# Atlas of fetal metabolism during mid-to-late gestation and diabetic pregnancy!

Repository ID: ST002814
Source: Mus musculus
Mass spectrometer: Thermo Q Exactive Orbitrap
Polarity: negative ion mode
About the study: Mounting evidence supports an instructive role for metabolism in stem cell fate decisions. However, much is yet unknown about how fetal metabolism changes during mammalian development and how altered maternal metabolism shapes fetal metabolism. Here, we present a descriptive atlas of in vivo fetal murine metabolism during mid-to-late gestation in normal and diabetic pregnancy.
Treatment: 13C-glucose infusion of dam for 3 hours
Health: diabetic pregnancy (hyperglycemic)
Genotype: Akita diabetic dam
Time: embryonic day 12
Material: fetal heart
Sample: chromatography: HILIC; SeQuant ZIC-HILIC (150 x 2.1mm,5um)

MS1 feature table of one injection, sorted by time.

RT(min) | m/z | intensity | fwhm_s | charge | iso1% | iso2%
4.68 | 130.1040 | 1.9e4 | 26 | - | - | -
4.68 | 151.0244 | 1.8e4 | 22 | - | - | -
4.68 | 130.0128 | 1.4e4 | 16 | - | - | -
4.68 | 153.0903 | 1.0e4 | 64 | - | - | -
4.73 | 156.0114 | 1.6e5 | 32 | - | - | -
4.73 | 201.1116 | 1.1e5 | 42 | 1 | 14 | -
4.73 | 264.1075 | 7.7e4 | 35 | - | - | -
4.73 | 158.1168 | 7.7e4 | 39 | - | - | -
4.73 | 179.0652 | 4.2e4 | 32 | - | - | -
4.73 | 184.0964 | 3.9e4 | 32 | - | - | -
4.73 | 250.0665 | 3.2e4 | 22 | - | - | -
4.73 | 113.0250 | 2.6e4 | 29 | - | - | -
4.73 | 189.0865 | 2.0e4 | 29 | - | - | -
4.73 | 320.0831 | 1.8e4 | 13 | - | - | -
4.73 | 439.1270 | 1.8e4 | 29 | - | - | -
4.73 | 185.0914 | 1.7e4 | 32 | - | - | -
4.73 | 163.0748 | 1.7e4 | 125 | - | - | -
4.73 | 180.0285 | 1.4e4 | 25 | - | - | -
4.73 | 286.0894 | 1.4e4 | 29 | - | - | -
4.73 | 339.1983 | 1.2e4 | 19 | - | - | -
4.78 | 187.0707 | 1.4e5 | 29 | 1 | 10 | -
4.78 | 202.1068 | 1.2e5 | 42 | - | - | -
4.78 | 390.1320 | 9.7e4 | 35 | 1 | 16 | -
4.78 | 157.0148 | 7.3e4 | 32 | - | - | -
4.78 | 112.0216 | 6.4e4 | 32 | - | - | -
4.78 | 274.0793 | 3.9e4 | 45 | - | - | -
4.78 | 253.0487 | 3.3e4 | 26 | - | - | -
4.78 | 166.0599 | 2.6e4 | 25 | - | - | -
4.78 | 131.0080 | 2.0e4 | 16 | - | - | -
4.78 | 198.0531 | 1.9e4 | 19 | - | - | -
4.78 | 130.0697 | 1.8e4 | 19 | - | - | -
4.78 | 220.1175 | 1.6e4 | 29 | - | - | -
4.78 | 223.9912 | 1.3e4 | 13 | - | - | -
4.84 | 126.0179 | 9.8e4 | 32 | 1 | 12 | -
4.84 | 209.0398 | 5.5e4 | 22 | - | - | -
4.84 | 266.0617 | 4.6e4 | 22 | - | - | -
4.84 | 195.0427 | 4.5e4 | 26 | - | - | -
4.84 | 317.0988 | 4.3e4 | 29 | - | - | -
4.84 | 188.0347 | 4.1e4 | 16 | - | - | -
4.84 | 233.0652 | 3.2e4 | 26 | - | - | -
